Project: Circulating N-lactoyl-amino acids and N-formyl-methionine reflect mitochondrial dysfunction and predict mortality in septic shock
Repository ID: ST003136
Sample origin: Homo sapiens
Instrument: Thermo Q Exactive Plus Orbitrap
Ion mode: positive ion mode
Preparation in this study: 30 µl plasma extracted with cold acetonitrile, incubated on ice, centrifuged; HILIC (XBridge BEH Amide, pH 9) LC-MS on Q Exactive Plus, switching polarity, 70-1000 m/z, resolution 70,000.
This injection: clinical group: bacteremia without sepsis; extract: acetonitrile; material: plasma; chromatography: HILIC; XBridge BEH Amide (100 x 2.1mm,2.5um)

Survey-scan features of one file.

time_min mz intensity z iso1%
1.40 123.079 2.5e8 - -
1.40 124.087 1.6e8 - -
1.40 98.071 7.4e6 - -
1.40 99.055 6.2e6 - -
1.43 88.076 6.8e6 - -
1.43 113.107 5.0e6 - -
1.43 99.092 2.8e6 - -
1.43 199.169 1.9e6 - -
1.43 111.117 1.3e6 - -
1.44 384.082 1.0e8 1 18
1.44 200.038 7.8e6 - -
1.44 107.070 5.9e6 - -
1.44 180.159 5.2e6 - -
1.44 164.136 3.8e6 - -
1.44 138.055 2.5e6 - -
1.44 280.144 1.6e6 - -
1.44 442.135 1.4e6 - -
1.46 232.027 4.2e6 - -
1.46 180.102 3.4e6 - -
1.48 834.600 2.3e7 1 53
1.48 794.605 1.1e7 1 50
1.48 832.584 6.6e6 1 53
1.48 792.589 4.3e6 1 50
1.48 818.605 2.4e6 1 53
1.48 820.619 2.2e6 1 53
1.48 804.553 1.5e6 1 52
1.48 790.574 1.3e6 1 48
1.48 830.568 1.3e6 1 46
1.48 149.117 1.3e6 - -
1.50 810.600 6.2e7 1 49
1.50 806.569 5.5e7 1 51
1.50 808.583 3.8e7 1 47
1.50 780.553 1.3e7 1 51
1.50 768.589 7.0e6 1 51
1.50 766.574 6.1e6 1 48
1.50 156.138 3.1e6 1 8
1.50 90.065 3.1e6 - -
1.50 89.617 3.0e6 - -
1.50 319.201 2.0e6 1 20
1.50 796.583 1.8e6 1 62
1.50 84.394 1.7e6 - -
1.50 89.841 1.6e6 - -
1.50 90.176 1.4e6 - -
1.52 782.569 1.2e8 1 49
1.52 86.950 6.7e6 - -
1.52 128.045 4.6e6 1 4
1.52 87.062 3.0e6 1 5
1.52 87.286 2.1e6 - -
1.52 87.509 1.8e6 - -
1.52 742.574 1.7e6 1 53
1.54 758.570 2.9e8 1 46
1.54 172.072 1.3e8 1 6
1.54 786.600 1.0e8 1 46
1.54 784.584 9.7e7 1 45
1.54 756.553 2.3e7 1 45
1.54 84.284 1.7e7 - -
1.54 87.398 5.3e6 - -
1.54 772.584 4.7e6 1 45
1.54 84.507 4.0e6 - -
1.54 84.282 3.2e6 - -
1.54 768.553 2.0e6 1 56
1.54 754.538 1.6e6 1 43
1.54 770.567 1.5e6 1 51
1.54 764.522 1.4e6 1 50
1.56 760.583 1.0e8 1 39
1.56 732.553 1.5e7 1 41
1.56 730.538 4.9e6 1 43
1.56 744.553 3.4e6 1 47
1.56 84.619 1.9e6 - -
1.56 746.568 1.8e6 1 45
1.56 744.589 1.8e6 1 50
1.56 740.522 1.6e6 1 52
1.58 195.088 1.5e7 1 8
1.60 409.179 1.4e7 1 21
1.60 716.522 1.6e6 1 46
1.62 310.216 2.6e8 1 22
1.62 188.066 2.4e7 - -
1.62 703.574 1.9e7 1 44
1.62 403.361 1.5e7 - -
1.62 207.149 1.2e7 - -
1.62 701.558 1.1e7 1 41
1.62 266.165 1.0e7 1 17
1.62 265.159 4.6e6 - -
1.62 729.590 3.9e6 1 47
1.62 400.342 3.1e6 - -
1.62 811.665 2.8e6 1 42
1.62 114.091 2.0e6 1 8
1.62 774.563 1.9e6 1 55
1.62 676.547 1.5e6 - -
1.62 785.650 1.3e6 1 44
1.64 278.190 4.7e7 1 20
1.64 381.367 1.9e7 1 22
1.64 570.356 4.1e6 1 35
1.64 480.345 3.7e6 1 26
1.64 548.370 1.6e6 1 35
1.64 550.387 1.4e6 1 49
1.64 370.295 1.4e6 - -
1.64 572.371 1.3e6 - -
1.66 524.371 1.3e8 1 28
1.66 568.339 1.1e7 1 36
1.66 326.211 3.7e6 1 21
1.68 522.355 1.1e8 1 28
1.68 544.339 4.7e7 1 31
1.68 546.355 2.2e7 1 30
1.68 184.073 2.6e6 1 7
1.70 496.340 3.8e8 1 28
1.70 520.340 1.7e8 1 28
1.70 526.292 6.4e6 1 31
1.70 510.355 5.8e6 1 27
1.70 542.323 4.6e6 1 27
1.70 991.671 3.7e6 1 53
1.70 508.376 2.9e6 1 27
1.70 528.309 1.3e6 1 30
1.70 508.340 1.3e6 1 27
1.72 494.324 1.5e7 1 28
1.72 502.292 9.8e6 1 30
1.72 518.323 7.3e6 1 30
1.72 482.324 7.1e6 1 23
1.72 480.309 3.8e6 1 31
1.72 482.360 3.3e6 1 20
1.72 554.393 1.9e6 1 33
1.72 504.310 1.5e6 1 31
1.74 478.293 1.1e7 1 23
1.76 454.292 3.3e6 1 22
1.78 468.308 3.6e6 1 22
1.80 216.069 2.4e6 1 11
1.82 177.102 9.0e7 1 11
1.84 179.118 3.9e6 1 11
1.84 181.072 1.4e6 1 8
1.86 100.076 2.3e7 1 6
1.86 256.097 1.8e7 1 17
1.86 381.367 6.3e6 1 22
1.90 245.070 3.1e6 1 8
1.92 207.059 2.8e6 1 11
1.94 123.055 2.9e6 1 7
1.98 126.091 1.7e6 - -
2.04 206.139 1.4e6 1 9
2.06 185.129 3.1e7 1 9
2.08 126.091 2.1e6 1 8
2.10 251.175 1.8e6 1 17
2.12 193.097 1.5e7 1 11
2.20 568.339 2.6e6 1 37
2.22 524.371 3.1e7 1 29
2.22 153.066 2.5e7 1 8
2.22 544.340 1.2e7 1 31
2.22 523.359 8.1e6 - -
2.22 546.355 6.0e6 1 33
2.27 522.356 2.8e7 - -
2.27 510.355 1.6e6 1 29
2.29 136.039 1.5e6 - -
2.31 154.069 1.5e6 1 9
2.33 496.340 1.1e8 1 27
2.33 520.340 4.5e7 1 29
2.33 494.324 5.4e6 1 28
2.33 542.322 2.3e6 1 28
2.33 554.393 1.9e6 1 27
2.33 328.248 1.3e6 - -
2.35 526.293 1.6e6 1 31
2.37 518.322 6.1e6 1 25
2.37 482.324 2.4e6 1 32
2.37 183.113 1.4e6 1 12
2.39 314.232 3.9e6 1 19
2.39 502.293 3.3e6 1 26
2.39 468.308 2.0e6 1 23
2.39 136.039 1.7e6 1 8
2.39 316.248 1.3e6 1 18
2.41 478.293 4.8e6 1 25
2.41 252.149 3.4e6 1 17
2.41 163.123 3.3e6 - -
2.41 480.309 1.3e6 - -
2.44 454.293 1.6e6 1 24
2.60 121.072 2.5e6 1 3
2.79 310.201 2.9e6 1 18
2.83 291.236 1.3e7 1 16
2.83 288.217 1.6e6 1 16
3.00 286.144 6.7e6 1 18
3.02 218.048 2.1e6 1 9
3.02 193.097 1.5e6 1 10
3.02 151.062 1.4e6 1 7
3.09 159.028 6.4e6 1 6
3.13 286.201 7.3e6 1 16
3.15 137.046 3.5e7 1 5
3.15 472.269 1.4e6 1 29
3.19 250.105 6.2e6 1 10
3.19 113.035 6.1e6 - -
3.23 136.048 2.3e6 - -
3.25 112.051 1.4e6 - -
3.27 114.066 8.5e8 1 0
3.27 227.125 9.8e7 1 9
3.27 115.069 3.8e7 1 2
3.27 115.063 9.7e6 1 4
3.27 339.141 5.0e6 1 14
3.27 100.076 4.3e6 1 5
3.27 226.082 2.7e6 1 13
3.27 228.122 2.0e6 - -
3.33 166.072 3.7e6 1 7
3.43 210.134 3.4e6 1 8
3.43 247.092 1.9e6 1 10
3.43 115.050 1.5e6 1 5
3.43 282.160 1.5e6 1 19
3.45 100.112 1.5e6 1 6
3.45 260.186 1.5e6 1 13
3.47 271.092 2.1e6 1 12
3.55 181.053 2.7e6 1 7
3.62 338.050 3.6e6 - -
3.62 340.047 2.8e6 - -
3.62 336.053 1.8e6 - -
3.68 280.154 2.3e6 1 15
3.70 170.045 2.2e6 1 7
3.70 84.044 1.6e6 - -
3.72 265.118 5.8e7 1 14
3.72 130.050 6.9e6 1 6
3.72 713.067 5.7e6 1 10
3.72 711.070 4.8e6 1 12
3.72 717.061 2.6e6 1 8
3.72 709.073 2.4e6 1 10
3.72 446.054 2.1e6 - -
3.72 444.056 1.8e6 - -
3.72 91.054 1.7e6 1 8
3.72 74.096 1.6e6 1 5
3.72 248.092 1.4e6 1 16
3.74 313.085 2.9e6 1 12
3.76 170.118 1.3e6 1 10
3.78 130.061 2.7e6 1 5
3.78 466.316 1.8e6 1 28
3.80 255.227 4.1e7 1 12
3.82 272.070 2.2e6 1 11
3.84 146.027 7.1e6 1 5
3.84 147.121 1.7e6 1 4
3.86 631.804 6.9e7 1 13
3.86 146.118 2.0e7 1 0
3.86 246.170 4.6e6 1 14
3.86 70.199 4.0e6 - -
3.86 137.046 1.8e6 1 6
3.86 614.776 1.8e6 1 11
3.86 759.887 1.6e6 - -
3.88 672.830 1.3e7 1 15
3.88 100.112 6.9e6 1 7
3.88 659.834 4.3e6 1 15
3.88 95.085 1.8e6 1 8
3.90 172.133 2.6e8 1 10
3.90 785.903 3.1e7 1 22
3.90 154.123 1.9e7 1 10
3.90 87.321 1.7e6 - -
3.92 194.115 8.5e6 1 10
3.92 137.096 1.8e6 1 10
3.92 343.259 1.4e6 1 22
3.92 210.089 1.4e6 1 10
3.98 158.027 1.8e6 1 6
4.00 118.123 5.5e6 1 6
4.04 86.096 4.0e6 1 5
4.06 159.092 2.5e6 1 13
4.08 205.097 1.0e8 1 13
4.08 188.071 6.7e7 1 12
4.08 227.079 1.7e7 1 12
4.08 175.071 1.2e7 1 7
4.08 243.053 9.8e6 1 12
4.08 249.061 4.6e6 1 10
4.08 409.187 2.3e6 1 23
4.08 146.060 2.3e6 1 9
4.10 91.054 1.8e6 1 7
4.10 259.050 1.6e6 - -
4.10 144.081 1.6e6 1 14
4.12 166.086 6.0e8 1 10
4.12 120.081 2.7e8 1 0
4.12 121.084 2.4e7 1 4
4.12 103.054 1.9e7 1 9
4.12 149.060 5.7e6 1 9
4.12 118.065 5.4e6 1 8
4.12 131.049 4.9e6 1 9
4.12 107.049 3.3e6 1 8
4.12 167.084 2.6e6 - -
4.12 190.086 1.4e6 1 13
4.14 235.173 4.5e7 1 12
4.14 209.092 1.6e7 1 10
4.14 231.074 8.1e6 1 11
4.14 210.050 3.8e6 1 9
4.14 192.065 3.3e6 1 12
4.14 94.065 1.4e6 - -
4.14 253.056 1.3e6 - -
4.16 281.113 3.8e6 1 16
4.16 303.095 3.1e6 1 13
4.16 296.149 1.6e6 1 18
4.18 232.154 1.1e7 1 12
4.18 86.096 3.9e6 - -
4.24 132.102 2.8e8 1 0
4.24 133.105 1.9e7 1 3
4.25 86.096 8.2e7 1 0
4.25 87.100 5.0e6 1 2
4.25 176.066 1.3e6 1 11
4.27 908.956 1.5e6 1 23
4.29 115.087 3.2e6 1 6
4.29 94.065 2.3e6 1 7
4.31 267.059 8.8e6 1 9
4.33 481.132 4.1e6 1 20
4.33 241.070 3.7e6 2 21
4.33 503.114 1.8e6 1 23
4.35 133.061 4.7e6 1 5
4.37 202.119 1.2e7 1 9
4.37 242.100 2.5e6 1 9
4.37 220.118 2.0e6 1 9
4.39 182.079 5.2e6 1 7
4.39 246.108 2.1e6 1 9
4.39 142.086 1.7e6 1 8
4.41 100.076 3.1e7 1 5
4.41 160.097 1.4e7 1 7
4.41 291.191 2.4e6 1 14
4.43 132.102 2.1e8 1 7
4.43 86.096 9.9e7 1 0
4.43 199.063 1.0e7 1 6
4.43 221.045 9.1e6 1 6
4.43 87.100 5.9e6 1 2
4.43 84.081 4.9e6 1 6
4.43 182.082 1.9e6 - -
4.45 86.096 8.5e7 1 0
4.45 130.086 3.5e7 1 6
4.45 104.107 8.0e6 - -
4.45 176.066 1.7e6 - -
4.45 148.097 1.6e6 1 7
4.45 348.104 1.3e6 1 13
4.49 86.060 2.6e6 - -
4.51 244.079 8.8e6 1 8
4.53 146.081 4.5e6 1 7
4.53 168.063 3.5e6 1 8
4.53 114.055 3.4e6 1 5
4.53 132.066 2.2e6 - -
4.53 260.053 1.7e6 1 10
4.53 102.055 1.6e6 - -
4.55 104.107 1.7e8 1 5
4.55 150.058 9.9e7 1 5
4.55 221.158 2.8e7 1 10
4.55 133.032 2.8e7 1 5
4.55 218.139 2.5e7 1 11
4.55 194.022 1.8e6 - -
4.59 503.114 9.5e6 1 20
4.59 519.088 1.4e6 1 23
4.61 481.132 1.2e8 1 22
4.61 241.070 1.1e8 2 21
4.61 242.068 8.8e6 2 21
4.61 374.035 4.0e6 1 13
4.61 396.043 1.7e6 1 16
4.61 418.025 1.5e6 1 15
4.61 898.150 1.3e6 1 43
4.63 140.068 7.4e6 1 5
4.63 86.096 6.3e6 - -
4.65 257.147 2.1e7 1 10
4.65 235.165 2.0e7 1 10
4.65 221.186 7.6e6 1 8
4.65 261.181 2.2e6 - -
4.67 118.086 2.8e8 1 0
4.67 144.102 1.8e7 1 7
4.67 119.090 1.5e7 1 2
4.69 176.139 4.0e6 1 10
4.75 175.108 1.3e6 1 8
4.77 104.107 1.6e8 - -
4.77 123.044 3.7e6 1 7
4.77 411.049 3.1e6 1 10
4.79 182.081 6.6e7 1 10
4.79 165.055 1.2e7 1 9
4.79 136.076 1.1e7 - -
4.79 119.049 2.1e6 1 7
4.79 147.044 1.5e6 1 11
4.81 72.081 6.7e6 - -
4.81 122.081 1.5e6 1 5
4.81 391.102 1.4e6 1 10
4.83 138.055 1.2e7 1 7
4.83 180.049 3.2e6 1 4
4.83 174.087 1.5e6 1 6
4.85 350.084 7.6e6 1 14
4.85 110.060 1.9e6 1 6
4.85 345.129 1.6e6 1 17
4.85 152.071 1.6e6 1 7
4.87 118.086 2.7e8 1 0
4.87 72.081 6.0e7 1 0
4.87 119.090 1.5e7 1 2
4.87 445.181 5.2e6 1 20
4.87 148.097 5.2e6 1 6
4.87 366.058 3.3e6 1 19
4.87 73.084 3.1e6 1 2
4.87 130.086 1.3e6 - -
4.89 145.134 2.0e7 1 0
4.89 160.097 3.2e6 1 8
4.89 158.067 2.3e6 1 4
4.89 243.101 1.7e6 1 9
4.91 126.022 2.5e7 1 2
4.91 86.096 5.7e6 1 7
4.91 148.004 2.9e6 1 2
4.91 196.072 2.6e6 1 8
4.91 262.165 2.2e6 1 12
4.93 146.137 2.8e6 - -
4.93 259.086 2.7e6 1 9
4.93 128.107 1.7e6 1 7
4.95 104.071 2.0e7 1 5
4.97 207.142 1.1e8 1 9
4.99 204.123 1.8e8 1 10
4.99 85.028 2.4e6 1 5
4.99 219.027 2.0e6 1 8
5.01 229.155 2.8e7 1 12
5.01 70.065 9.7e6 - -
5.01 160.034 2.6e6 - -
